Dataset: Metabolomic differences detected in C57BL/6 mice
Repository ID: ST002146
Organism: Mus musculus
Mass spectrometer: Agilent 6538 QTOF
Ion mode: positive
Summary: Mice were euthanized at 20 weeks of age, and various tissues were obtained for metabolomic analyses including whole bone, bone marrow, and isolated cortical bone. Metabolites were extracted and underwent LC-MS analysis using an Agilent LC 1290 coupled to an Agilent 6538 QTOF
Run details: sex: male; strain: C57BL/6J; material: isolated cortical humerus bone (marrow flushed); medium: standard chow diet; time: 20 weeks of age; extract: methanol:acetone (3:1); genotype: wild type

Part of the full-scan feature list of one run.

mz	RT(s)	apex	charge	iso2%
158.959	612	1.5e3	-	-
285.276	612	1.4e3	-	-
226.948	613	2.9e3	-	-
523.286	613	1.5e3	-	-
134.891	613	1.2e3	-	-
220.860	616	1.2e3	-	-
128.948	617	1.9e3	-	-
243.936	617	1.5e3	-	-
104.954	617	1.4e3	-	-
172.861	619	1.8e3	-	-
175.118	619	1.5e3	-	-
285.271	619	1.2e3	-	-
175.915	620	1.5e3	-	-
179.904	620	1.4e3	-	-
533.784	621	1.9e3	-	-
157.886	621	1.2e3	-	-
116.102	623	1.2e3	-	-
231.900	624	3.0e3	-	-
139.100	624	2.2e3	-	-
107.965	627	6.8e3	-	-
305.148	627	1.8e3	-	-
1259.932	627	1.7e3	-	-
305.154	629	1.9e3	-	-
301.134	631	1.6e3	-	-
116.106	631	1.4e3	-	-
134.891	631	1.3e3	-	-
123.962	632	3.8e3	-	-
217.103	632	3.5e3	-	-
102.127	632	3.2e3	-	-
295.147	632	2.3e3	-	-
113.105	632	1.2e3	-	-
114.955	634	3.4e3	-	-
132.899	635	1.8e3	-	-
238.863	635	1.2e3	-	-
353.256	636	1.2e3	-	-
217.097	638	4.5e3	-	-
128.948	638	1.5e3	-	-
555.798	638	1.3e3	-	-
239.234	638	1.2e3	-	-
120.968	639	3.3e3	-	-
353.263	639	1.2e3	-	-
172.861	640	1.5e3	-	-
231.905	643	3.2e3	-	-
115.956	644	3.3e3	-	-
212.140	646	2.5e3	-	-
213.886	646	1.9e3	-	-
172.856	646	1.8e3	-	-
200.852	646	1.7e3	-	-
566.805	646	1.2e3	-	-
198.125	646	1.2e3	-	-
132.099	650	1.6e3	-	-
285.271	650	1.5e3	-	-
437.190	650	1.5e3	-	-
111.940	653	2.9e3	-	-
437.183	653	1.6e3	-	-
126.089	653	1.3e3	-	-
217.103	654	4.2e3	-	-
578.063	654	1.8e3	-	-
197.910	654	1.8e3	-	-
577.813	654	1.4e3	-	-
1559.908	654	1.3e3	-	-
137.106	655	3.9e3	-	-
128.948	655	1.5e3	-	-
116.947	655	1.2e3	-	-
217.097	657	3.6e3	-	-
141.957	657	2.5e3	-	-
240.839	657	1.7e3	-	-
172.861	657	1.3e3	-	-
104.954	658	1.2e3	-	-
305.154	659	1.9e3	-	-
157.886	659	1.5e3	-	-
137.102	661	4.0e3	-	-
102.127	661	2.0e3	-	-
140.915	661	1.8e3	-	-
158.959	662	2.0e3	-	-
126.961	665	2.8e3	-	-
161.977	665	1.8e3	-	-
229.085	666	2.3e3	-	-
136.927	668	6.3e3	-	-
185.095	668	3.4e3	-	-
141.953	668	3.2e3	-	-
245.095	668	1.3e3	-	-
305.148	669	1.5e3	-	-
105.068	670	1.2e3	-	-
172.856	672	1.3e3	-	-
222.895	672	1.2e3	-	-
143.995	673	2.7e3	-	-
139.104	673	2.1e3	-	-
123.962	674	3.2e3	-	-
102.127	674	2.2e3	-	-
213.881	674	2.0e3	-	-
139.100	676	1.9e3	-	-
241.877	676	1.9e3	-	-
143.991	679	3.3e3	-	-
120.968	679	3.0e3	-	-
610.833	680	1.8e3	-	-
437.183	680	1.7e3	-	-
156.135	680	1.2e3	-	-
213.886	681	1.9e3	-	-
116.102	681	1.4e3	-	-
132.063	681	1.2e3	-	-
217.097	684	4.6e3	-	-
126.089	684	1.2e3	-	-
157.886	685	1.3e3	-	-
381.291	685	1.2e3	-	-
111.940	688	2.9e3	-	-
161.101	688	1.3e3	-	-
324.886	688	1.2e3	-	-
158.959	689	1.7e3	-	-
285.271	692	1.8e3	-	-
633.097	695	1.7e3	-	-
108.957	696	4.4e3	-	-
102.123	696	1.8e3	-	-
204.889	696	1.5e3	-	-
214.915	698	4.3e3	-	-
140.915	698	1.6e3	-	-
172.856	699	1.2e3	-	-
184.883	700	4.6e3	-	-
115.956	700	2.5e3	-	-
141.953	702	3.0e3	-	-
218.874	702	1.2e3	-	-
265.881	704	1.3e3	-	-
126.961	707	2.7e3	-	-
213.881	707	2.0e3	-	-
164.925	707	1.6e3	-	-
240.839	707	1.3e3	-	-
158.959	708	1.6e3	-	-
200.852	708	1.3e3	-	-
102.127	710	1.5e3	-	-
111.943	711	2.4e3	-	-
130.998	711	1.6e3	-	-
437.183	711	1.5e3	-	-
285.271	711	1.5e3	-	-
116.928	711	1.4e3	-	-
156.887	713	8.5e3	-	-
115.975	713	2.3e3	-	-
654.860	713	1.4e3	2	-
297.164	714	1.5e3	-	-
104.954	714	1.2e3	-	-
285.276	717	1.5e3	-	-
217.097	718	3.7e3	-	-
120.964	718	2.8e3	-	-
666.112	719	1.7e3	-	-
128.948	721	2.1e3	-	-
256.902	721	1.6e3	-	-
157.886	721	1.2e3	-	-
102.123	723	1.4e3	-	-
144.923	723	1.3e3	-	-
200.852	725	1.5e3	-	-
161.101	725	1.2e3	-	-
139.100	726	1.5e3	-	-
217.103	728	3.6e3	-	-
132.063	728	1.5e3	-	-
197.910	728	1.5e3	-	-
546.092	728	1.5e3	-	-
160.176	728	1.2e3	-	-
546.498	730	1.7e3	-	-
166.133	734	1.4e3	-	-
172.856	734	1.3e3	-	-
137.106	736	3.2e3	-	-
161.981	736	1.6e3	-	-
221.874	736	1.3e3	-	-
116.947	736	1.2e3	-	-
217.097	737	3.6e3	-	-
123.962	737	3.1e3	-	-
555.101	737	1.8e3	-	-
243.936	737	1.4e3	-	-
301.140	737	1.3e3	-	-
114.914	740	2.1e3	-	-
305.154	740	1.3e3	-	-
563.705	744	1.4e3	-	-
108.961	745	3.2e3	-	-
166.128	745	1.8e3	-	-
563.903	747	2.0e3	-	-
121.086	748	1.7e3	-	-
204.884	748	1.4e3	-	-
245.095	748	1.3e3	-	-
437.190	748	1.2e3	-	-
128.956	748	1.2e3	-	-
126.961	751	2.2e3	-	-
285.276	751	2.1e3	-	-
217.103	752	3.4e3	-	-
158.959	752	1.3e3	-	-
126.965	753	1.8e3	-	-
179.904	753	1.2e3	-	-
128.948	755	1.5e3	-	-
213.886	756	1.4e3	-	-
193.991	756	1.2e3	-	-
572.916	758	1.6e3	-	-
197.910	758	1.3e3	-	-
220.932	758	1.3e3	-	-
140.956	759	1.6e3	-	-
1243.959	759	1.2e3	-	-
137.106	760	2.8e3	-	-
111.940	762	1.9e3	-	-
285.271	762	1.6e3	-	-
581.723	762	1.3e3	-	-
161.977	763	1.7e3	-	-
581.514	763	1.5e3	-	-
193.159	763	1.4e3	-	-
